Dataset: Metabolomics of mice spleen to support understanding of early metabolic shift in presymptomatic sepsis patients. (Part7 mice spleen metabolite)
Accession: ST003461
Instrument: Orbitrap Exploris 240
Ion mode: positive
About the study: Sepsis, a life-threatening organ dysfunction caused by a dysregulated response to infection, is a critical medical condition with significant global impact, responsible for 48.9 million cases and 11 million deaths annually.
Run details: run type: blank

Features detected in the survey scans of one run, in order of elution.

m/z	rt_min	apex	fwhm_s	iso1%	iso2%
109.101	9.27	4.3e5	5	-	-
95.085	9.27	4.2e5	5	-	-
323.200	9.27	3.9e5	5	-	-
886.540	9.27	3.6e5	5	-	-
886.167	9.27	3.4e5	6	74	-
201.185	9.27	3.4e5	4	-	-
709.486	9.27	3.4e5	8	64	-
886.227	9.27	3.3e5	8	-	-
789.147	9.27	3.0e5	12	-	-
372.347	9.27	2.9e5	3	-	-
306.264	9.27	2.9e5	4	-	-
835.568	9.27	2.8e5	7	-	-
945.572	9.27	2.5e5	8	-	-
791.031	9.27	2.4e5	7	-	-
742.878	9.27	2.3e5	5	-	-
315.234	9.27	2.0e5	3	-	-
945.309	9.27	1.5e5	13	-	-
747.561	9.28	4.0e5	3	-	-
310.238	9.28	3.8e5	3	-	-
385.292	9.28	3.6e5	3	-	-
675.700	9.28	3.3e5	5	-	-
709.084	9.28	3.2e5	14	78	-
886.478	9.28	2.5e5	9	-	-
790.977	9.28	2.3e5	5	-	-
115.039	9.28	1.4e5	8	-	-
503.205	9.29	4.2e5	3	-	-
709.135	9.29	3.6e5	9	-	-
746.299	9.29	3.3e5	6	-	-
233.190	9.29	2.9e5	4	-	-
711.880	9.29	2.7e5	7	-	-
789.312	9.29	2.2e5	5	-	-
835.626	9.29	1.9e5	4	-	-
645.465	9.29	1.7e5	8	-	-
788.314	9.30	2.3e5	3	-	-
444.807	9.32	1.0e5	6	-	-
158.097	9.32	8.4e4	7	-	-
123.092	9.33	1.2e5	24	-	-
214.217	9.35	1.6e5	3	-	-
438.379	9.35	1.4e5	3	-	-
217.068	9.35	1.1e5	6	-	-
407.337	9.36	1.7e5	3	-	-
115.038	9.36	1.4e5	6	-	-
747.614	9.36	1.2e5	5	-	-
376.297	9.37	1.1e5	5	-	-
366.865	9.37	1.1e5	10	-	-
299.014	9.37	9.6e4	7	-	-
128.107	9.37	9.3e4	3	-	-
248.900	9.38	1.1e5	7	-	-
97.065	9.38	9.3e4	20	-	-
355.285	9.39	1.0e5	4	-	-
146.974	9.39	8.6e4	4	-	-
253.216	9.41	1.7e5	7	-	-
623.453	9.41	1.6e5	11	-	-
277.179	9.41	8.6e4	5	-	-
293.172	9.42	2.1e5	4	-	-
741.459	9.42	1.6e5	8	103	-
443.241	9.42	1.3e5	6	-	-
388.278	9.42	1.2e5	7	-	-
85.065	9.42	1.0e5	14	-	-
398.275	9.42	1.0e5	8	-	-
198.185	9.42	7.7e4	7	-	-
288.217	9.43	2.3e5	3	-	-
473.345	9.43	2.3e5	4	-	-
575.284	9.43	1.2e5	3	-	-
402.339	9.43	8.3e4	4	-	-
115.039	9.44	1.4e5	9	-	-
719.444	9.46	3.5e5	5	58	-
393.309	9.46	2.1e5	3	-	-
364.227	9.46	2.1e5	7	-	-
390.358	9.46	1.6e5	8	-	-
349.181	9.46	1.4e5	5	-	-
697.432	9.47	4.0e5	8	85	-
344.226	9.47	3.5e5	10	-	-
615.957	9.47	2.0e5	19	-	-
503.822	9.47	1.5e5	5	-	-
209.190	9.47	1.3e5	7	-	-
115.075	9.47	1.1e5	14	-	-
165.091	9.47	1.0e5	22	-	-
372.893	9.47	9.9e4	3	-	-
601.440	9.48	1.8e5	11	-	-
125.096	9.49	9.4e4	16	-	-
275.258	9.50	8.1e4	7	-	-
99.044	9.50	7.6e4	5	-	-
235.169	9.51	1.2e5	26	-	-
385.637	9.51	1.0e5	12	-	-
265.216	9.51	9.6e4	3	-	-
120.102	9.52	9.6e4	14	-	-
175.090	9.52	8.9e4	14	-	-
616.462	9.53	2.8e5	5	-	-
615.456	9.53	2.5e5	20	-	-
660.489	9.53	1.7e5	3	-	-
601.942	9.53	1.1e5	10	-	-
619.528	9.53	9.6e4	11	-	-
200.128	9.53	8.1e4	8	-	-
72.044	9.53	7.6e4	3	-	-
269.209	9.54	2.6e5	5	-	-
572.437	9.54	2.3e5	3	-	-
361.222	9.54	2.2e5	5	-	-
294.920	9.54	1.4e5	7	-	-
143.070	9.54	8.0e4	6	-	-
